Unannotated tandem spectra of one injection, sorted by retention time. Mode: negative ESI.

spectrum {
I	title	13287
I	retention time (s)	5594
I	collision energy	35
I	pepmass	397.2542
MZ                  RelativeIntensity %
---------------------------------------
380.6504            12
379.4473            100
374.8627            21
369.3464            45
361.3903            10
359.2621            18
355.4018            12
353.6757            33
352.9699            55
351.2153            34
341.2727            18
337.3931            67
335.3074            29
333.0710            29
328.9905            5
327.0648            9
326.1390            13
307.2408            15
293.2549            16
278.0942            13
267.2551            12
249.1741            17
227.0842            7
204.8040            6
199.1043            11
194.9950            10
193.0705            22
184.1015            8
181.0376            6
161.0624            7
}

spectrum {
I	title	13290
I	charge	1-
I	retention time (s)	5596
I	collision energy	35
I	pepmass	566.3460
MZ                  RelativeIntensity %
---------------------------------------
548.3511            4
506.3827            100
255.2644            2
}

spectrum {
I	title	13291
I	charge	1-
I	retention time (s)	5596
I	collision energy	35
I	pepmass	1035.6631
MZ                  RelativeIntensity %
---------------------------------------
1032.6670           41
1020.6248           40
1017.4442           72
991.7827            100
989.5439            32
979.3809            94
903.1573            42
853.5122            52
795.7485            26
600.5182            33
}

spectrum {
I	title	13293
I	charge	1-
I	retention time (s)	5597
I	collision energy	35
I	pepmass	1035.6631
MZ                  RelativeIntensity %
---------------------------------------
1018.6990           100
788.9220            55
782.6870            74
}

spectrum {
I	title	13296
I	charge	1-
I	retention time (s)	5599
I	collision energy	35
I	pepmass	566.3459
MZ                  RelativeIntensity %
---------------------------------------
548.3577            6
520.0059            3
506.3582            100
344.2905            3
215.2007            3
}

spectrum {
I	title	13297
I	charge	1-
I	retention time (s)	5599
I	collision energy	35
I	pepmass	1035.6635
MZ                  RelativeIntensity %
---------------------------------------
1018.4297           100
1004.2510           67
991.4897            73
920.9000            17
870.1915            43
827.4124            35
801.9650            47
487.3920            26
}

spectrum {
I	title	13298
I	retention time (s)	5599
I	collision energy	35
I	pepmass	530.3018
MZ                  RelativeIntensity %
---------------------------------------
512.2141            9
486.9974            4
480.3364            100
459.1088            3
331.0199            3
327.1821            2
269.2243            3
}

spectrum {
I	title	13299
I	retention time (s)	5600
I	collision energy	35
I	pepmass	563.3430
MZ                  RelativeIntensity %
---------------------------------------
545.4691            6
519.4844            3
517.1678            14
443.0715            3
431.2194            24
390.9077            2
311.1553            3
270.1116            6
269.0340            100
}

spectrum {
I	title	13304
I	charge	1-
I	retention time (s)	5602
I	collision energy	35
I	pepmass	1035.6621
MZ                  RelativeIntensity %
---------------------------------------
1029.8647           43
982.9216            36
974.4067            55
963.5562            55
842.4137            83
750.3085            53
661.2485            100
590.9885            95
}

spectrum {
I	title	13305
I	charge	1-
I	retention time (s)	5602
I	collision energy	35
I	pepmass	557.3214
MZ                  RelativeIntensity %
---------------------------------------
551.4274            11
542.7451            6
539.3058            38
529.3362            5
527.5888            11
525.2989            4
521.6246            4
513.3780            7
511.2614            23
507.4465            16
499.1839            26
495.3611            5
493.5741            4
486.5023            3
484.9193            15
480.2792            100
470.4874            2
454.3703            5
428.4526            4
391.4034            12
387.1675            7
357.0945            13
355.1585            8
321.3423            7
284.8674            4
242.8098            2
}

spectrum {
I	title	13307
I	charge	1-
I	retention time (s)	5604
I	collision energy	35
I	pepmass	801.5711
MZ                  RelativeIntensity %
---------------------------------------
783.1223            6
777.2014            2
771.0870            3
755.2580            100
743.5052            3
741.0250            3
739.6494            8
689.4212            4
613.3492            3
607.1165            7
565.5317            2
562.6495            4
561.0554            5
533.2974            3
521.1733            3
517.0439            23
483.4146            6
415.3526            5
395.2957            4
384.9534            2
281.2871            95
255.2445            35
}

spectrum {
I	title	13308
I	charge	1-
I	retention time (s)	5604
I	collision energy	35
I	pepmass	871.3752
MZ                  RelativeIntensity %
---------------------------------------
854.9101            19
853.6365            35
852.3994            87
843.9166            12
839.5353            8
835.3250            14
825.5244            9
824.5917            43
817.3361            13
797.1524            100
786.6110            12
779.6739            9
755.0775            12
751.6926            26
741.8434            26
707.2838            15
688.8354            35
684.6247            6
619.6787            26
608.8422            15
571.4238            11
502.2981            12
443.3682            35
375.4359            21
357.3444            20
316.9147            14
}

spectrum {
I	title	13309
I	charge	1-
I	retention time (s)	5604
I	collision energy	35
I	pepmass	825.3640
MZ                  RelativeIntensity %
---------------------------------------
807.5112            4
806.2531            4
788.1486            4
781.4435            8
780.4804            8
779.7503            6
770.3241            3
763.4590            2
745.5121            3
744.4846            8
729.4681            2
727.5540            2
726.5630            3
693.4255            47
675.4469            6
664.8437            2
566.2579            4
563.2281            34
545.3286            6
526.9513            2
512.7807            3
480.5021            2
443.0738            5
431.3362            3
311.1659            6
269.1375            100
}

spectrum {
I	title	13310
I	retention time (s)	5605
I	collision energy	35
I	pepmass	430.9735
MZ                  RelativeIntensity %
---------------------------------------
416.1188            4
413.3559            84
412.1536            45
409.0727            5
402.9377            20
399.3567            13
387.3950            19
386.7902            13
385.2627            12
384.1560            8
373.4155            6
365.2194            5
349.2787            6
347.6696            5
347.0333            6
343.0330            5
342.3273            8
330.8315            12
305.0881            6
293.1550            12
288.2432            6
283.1728            17
282.2104            4
281.0671            100
278.1839            5
274.1106            16
269.3062            39
231.0521            28
192.8410            13
180.8591            13
179.0070            6
170.9660            6
168.9986            69
161.8522            11
145.0231            12
127.1215            5
}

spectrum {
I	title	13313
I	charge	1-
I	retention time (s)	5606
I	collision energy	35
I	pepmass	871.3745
MZ                  RelativeIntensity %
---------------------------------------
853.6474            7
852.7724            100
851.4272            17
840.8225            17
840.0432            13
834.4275            8
833.5576            10
824.5479            89
813.1024            6
807.2744            7
787.4744            15
774.6784            15
764.3381            22
759.4429            40
752.3806            9
737.2791            15
721.0743            32
714.8941            5
694.1483            6
649.6274            14
598.3348            11
597.4595            11
571.3190            10
556.3708            6
519.4897            26
485.2982            9
452.4285            3
447.3713            8
408.1628            5
281.1045            11
}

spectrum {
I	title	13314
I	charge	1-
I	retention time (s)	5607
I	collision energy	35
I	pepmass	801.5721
MZ                  RelativeIntensity %
---------------------------------------
757.5176            8
755.3186            86
709.6013            5
672.7575            4
671.5666            7
615.5214            9
600.6354            3
571.6296            4
544.2194            2
520.1216            4
517.2834            6
473.4102            6
470.1880            3
465.8400            2
281.9181            5
281.2009            100
255.2922            43
}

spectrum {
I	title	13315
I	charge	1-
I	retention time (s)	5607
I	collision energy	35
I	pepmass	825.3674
MZ                  RelativeIntensity %
---------------------------------------
807.2820            3
781.5243            4
780.4581            7
779.7094            3
745.4508            8
744.5190            6
726.5282            2
693.4763            46
675.5997            6
566.3715            2
563.2538            30
545.3341            16
443.3407            5
311.2726            6
269.0774            100
}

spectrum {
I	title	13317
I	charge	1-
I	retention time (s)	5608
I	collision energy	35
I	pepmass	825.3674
MZ                  RelativeIntensity %
---------------------------------------
808.6594            4
780.5700            3
745.3766            2
694.5505            16
693.4747            50
675.8411            4
564.3350            14
563.2564            38
545.2557            15
443.2327            4
431.2195            6
312.1030            2
311.1971            8
270.1390            19
269.0910            100
267.9833            6
}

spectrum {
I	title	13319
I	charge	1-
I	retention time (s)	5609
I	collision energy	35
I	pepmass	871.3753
MZ                  RelativeIntensity %
---------------------------------------
853.3614            73
852.5555            100
838.0089            49
834.6448            43
825.1122            89
817.8394            43
787.0853            70
774.1912            56
752.6949            38
736.4847            30
728.2294            37
698.7994            21
672.2359            35
661.0968            46
655.3965            56
636.4011            36
628.0903            76
600.2581            28
599.2696            76
570.4299            41
540.4490            49
512.4612            21
507.1456            71
495.1674            41
335.9728            8
327.3854            17
314.2361            90
}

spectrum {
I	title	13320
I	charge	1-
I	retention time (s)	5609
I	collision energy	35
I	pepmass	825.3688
MZ                  RelativeIntensity %
---------------------------------------
781.6886            3
780.3629            5
745.6829            3
744.9111            2
693.4164            52
675.5246            5
563.2990            36
545.3036            19
443.1940            9
311.0716            5
269.0688            100
}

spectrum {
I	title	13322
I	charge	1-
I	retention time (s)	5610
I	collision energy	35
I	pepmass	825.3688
MZ                  RelativeIntensity %
---------------------------------------
781.5923            2
768.0633            2
694.4945            18
693.4736            32
676.5579            6
675.4114            4
564.3204            8
563.2890            40
546.3701            6
545.3054            19
443.1376            8
312.1832            2
311.2047            4
270.1768            16
269.0432            100
}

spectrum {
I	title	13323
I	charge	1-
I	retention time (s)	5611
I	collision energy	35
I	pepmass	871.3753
MZ                  RelativeIntensity %
---------------------------------------
853.5386            100
848.0992            27
828.2667            20
827.4913            48
825.5301            35
806.6555            15
782.5067            83
770.2206            50
674.1973            26
673.5047            41
601.4681            41
564.2092            47
418.4026            13
392.3708            18
355.2789            18
}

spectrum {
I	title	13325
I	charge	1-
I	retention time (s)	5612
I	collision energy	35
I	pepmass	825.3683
MZ                  RelativeIntensity %
---------------------------------------
780.5865            2
779.5121            2
694.4986            18
693.4833            52
675.4285            2
564.1653            11
563.2455            40
546.2357            6
545.2977            18
443.2578            6
431.3137            3
413.3315            4
311.1553            9
270.1470            16
269.0523            100
268.0596            2
}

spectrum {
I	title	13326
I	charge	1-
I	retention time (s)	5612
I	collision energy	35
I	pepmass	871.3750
MZ                  RelativeIntensity %
---------------------------------------
854.8141            34
853.8227            77
835.5824            10
825.8403            73
811.7833            45
787.6938            56
781.6581            15
750.5394            61
670.7095            11
655.7178            85
648.9681            52
639.3123            33
608.1047            18
530.4466            83
521.2805            100
480.5403            26
}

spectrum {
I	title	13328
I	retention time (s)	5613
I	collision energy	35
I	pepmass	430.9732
MZ                  RelativeIntensity %
---------------------------------------
415.3990            19
414.2896            5
413.4662            53
412.3861            58
411.0778            8
403.0499            9
399.4406            12
397.3820            9
388.4251            12
387.4036            31
386.3125            49
385.0684            16
368.2091            3
365.3142            7
360.7167            8
358.4330            24
355.2296            6
349.3481            3
342.3116            24
340.3887            11
333.1047            4
331.2418            7
328.2305            12
325.3983            9
305.1791            6
293.3033            3
283.0140            3
281.1339            52
278.1660            18
275.2442            9
269.0550            51
264.2797            17
263.1947            19
239.2606            5
218.0569            9
168.9854            100
}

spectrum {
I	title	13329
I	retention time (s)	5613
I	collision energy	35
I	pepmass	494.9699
MZ                  RelativeIntensity %
---------------------------------------
476.2922            4
431.0512            100
246.9174            3
}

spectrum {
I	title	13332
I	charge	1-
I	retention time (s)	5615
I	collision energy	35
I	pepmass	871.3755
MZ                  RelativeIntensity %
---------------------------------------
854.6870            47
854.0626            59
840.3229            13
839.4698            27
827.1841            20
767.5365            40
766.4695            43
746.5594            15
721.2558            20
697.7908            53
668.1583            11
665.4919            38
652.7859            35
647.3857            31
626.0317            100
600.3865            86
540.4657            79
493.6043            39
393.0919            30
375.8010            27
}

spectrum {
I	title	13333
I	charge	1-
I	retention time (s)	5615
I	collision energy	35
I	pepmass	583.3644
MZ                  RelativeIntensity %
---------------------------------------
565.5692            100
548.3502            7
547.2402            23
544.8348            7
541.1956            18
539.3470            21
537.3644            57
522.5843            20
519.5307            16
518.8889            9
511.4941            21
506.6812            15
481.6962            6
480.9689            28
455.4796            12
435.4984            8
432.2759            7
425.0802            4
424.0794            8
409.1733            15
401.3377            8
395.3094            7
391.4055            52
374.2996            3
373.2936            17
354.9549            4
353.2915            14
335.3026            35
316.8322            4
295.2734            26
283.1617            14
281.2009            5
259.0396            15
257.1389            6
238.9861            17
196.1446            5
}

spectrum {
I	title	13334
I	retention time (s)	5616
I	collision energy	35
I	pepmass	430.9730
MZ                  RelativeIntensity %
---------------------------------------
425.2201            10
415.2140            34
413.3969            25
411.1295            17
410.3035            6
399.4167            13
388.9167            7
387.3956            39
386.3812            33
385.1817            9
384.1890            9
375.1687            4
358.3219            8
354.7320            4
350.3271            3
344.8976            7
343.2825            32
341.2161            6
337.9025            7
333.3645            3
281.0662            74
278.3289            13
269.1337            100
262.8963            10
249.1672            7
248.1864            3
237.0327            6
230.8289            11
219.0017            10
207.1592            4
187.0918            5
174.9142            4
169.8029            3
168.9977            69
144.0779            5
135.8815            4
}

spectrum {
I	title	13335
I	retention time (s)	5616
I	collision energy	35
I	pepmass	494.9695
MZ                  RelativeIntensity %
---------------------------------------
477.3643            5
476.4820            2
451.5495            4
450.8125            2
431.1186            100
}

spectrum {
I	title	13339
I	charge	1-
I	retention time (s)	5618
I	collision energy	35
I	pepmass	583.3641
MZ                  RelativeIntensity %
---------------------------------------
565.1688            9
548.1523            14
547.3671            63
539.1590            100
537.3156            12
523.5969            17
521.5107            36
519.3705            32
515.4757            46
512.6147            55
509.4069            31
506.1695            7
503.1241            8
501.4602            24
480.2951            34
465.3193            27
463.2481            17
426.0151            10
400.2897            15
391.2418            65
373.2311            8
353.3634            63
335.1523            12
317.2583            100
297.3228            16
280.9359            9
241.0245            13
239.2032            62
211.1349            9
207.1790            16
171.1005            6
}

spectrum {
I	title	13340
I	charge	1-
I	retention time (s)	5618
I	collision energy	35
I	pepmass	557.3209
MZ                  RelativeIntensity %
---------------------------------------
542.0316            5
540.0911            18
539.3829            27
529.2471            7
523.8312            5
521.3543            7
513.2115            27
511.4677            7
507.3318            57
495.1157            4
489.5340            16
480.8756            6
480.2250            100
469.5499            18
429.3812            19
427.0916            5
383.3953            3
357.1209            4
339.3953            10
321.2418            3
299.0996            4
293.0052            9
287.8287            2
281.7975            7
279.2003            4
271.0961            4
269.0521            5
245.2066            3
}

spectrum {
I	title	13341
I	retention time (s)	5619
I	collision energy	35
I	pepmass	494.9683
MZ                  RelativeIntensity %
---------------------------------------
459.1511            2
431.0533            100
}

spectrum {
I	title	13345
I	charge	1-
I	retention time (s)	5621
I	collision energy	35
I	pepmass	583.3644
MZ                  RelativeIntensity %
---------------------------------------
566.1607            11
565.3574            55
563.9252            11
555.2385            26
548.2296            17
547.3439            12
539.6614            25
537.1885            33
536.5539            5
521.3577            6
509.5026            5
506.5088            36
501.2173            5
494.7000            4
485.2753            19
482.5655            25
481.4527            3
480.7602            43
463.4115            45
452.3919            11
410.0840            6
409.4119            14
392.2169            5
373.8412            18
372.9586            11
369.1154            10
367.3283            10
361.0880            9
359.2692            8
357.4164            4
335.3082            100
317.3774            29
283.2817            6
236.1268            9
211.0154            18
}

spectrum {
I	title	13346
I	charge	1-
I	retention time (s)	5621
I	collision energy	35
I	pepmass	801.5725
MZ                  RelativeIntensity %
---------------------------------------
785.7520            5
758.9643            3
756.3008            100
755.1152            9
746.7502            4
715.8453            5
698.1888            42
695.9636            12
647.5183            7
576.4757            3
562.1574            6
524.5160            4
518.2976            5
517.4577            20
491.1411            6
466.5178            4
461.2617            2
454.4679            10
402.6796            6
324.1253            8
285.2169            3
282.3406            18
281.3528            64
253.1206            12
}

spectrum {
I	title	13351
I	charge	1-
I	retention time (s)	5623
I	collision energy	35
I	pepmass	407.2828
MZ                  RelativeIntensity %
---------------------------------------
389.3650            100
343.4244            7
329.3613            3
}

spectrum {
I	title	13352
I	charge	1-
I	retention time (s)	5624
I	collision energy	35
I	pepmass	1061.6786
MZ                  RelativeIntensity %
---------------------------------------
1017.3000           100
955.2324            11
594.7441            42
446.2980            22
}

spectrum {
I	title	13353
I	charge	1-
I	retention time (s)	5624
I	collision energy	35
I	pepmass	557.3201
MZ                  RelativeIntensity %
---------------------------------------
542.4041            4
541.3998            6
539.3953            48
538.4888            10
527.4102            8
525.0991            2
522.4951            13
513.4073            7
511.2255            13
507.4848            40
503.4622            13
497.4415            2
480.4210            100
478.7287            5
471.2498            7
413.1456            5
409.2081            4
383.1858            8
379.2216            3
372.2346            10
369.0654            5
347.2888            3
343.2408            6
339.4124            6
303.2563            3
171.2162            9
}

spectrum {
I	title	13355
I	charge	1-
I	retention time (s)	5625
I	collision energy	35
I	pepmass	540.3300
MZ                  RelativeIntensity %
---------------------------------------
480.3841            100
}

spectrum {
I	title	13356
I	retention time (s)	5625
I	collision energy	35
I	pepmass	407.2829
MZ                  RelativeIntensity %
---------------------------------------
389.3427            100
343.4130            9
329.3957            2
}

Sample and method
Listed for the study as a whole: Petroselinum crispum, blank sample
Instrument: LTQ-FT (Thermo Fisher Scientific)
Sample: tissue: root; treatment: cultivation shelf grown, 34S labeled; cultivar: Paramount
Project: LC-MS analysis of parsley
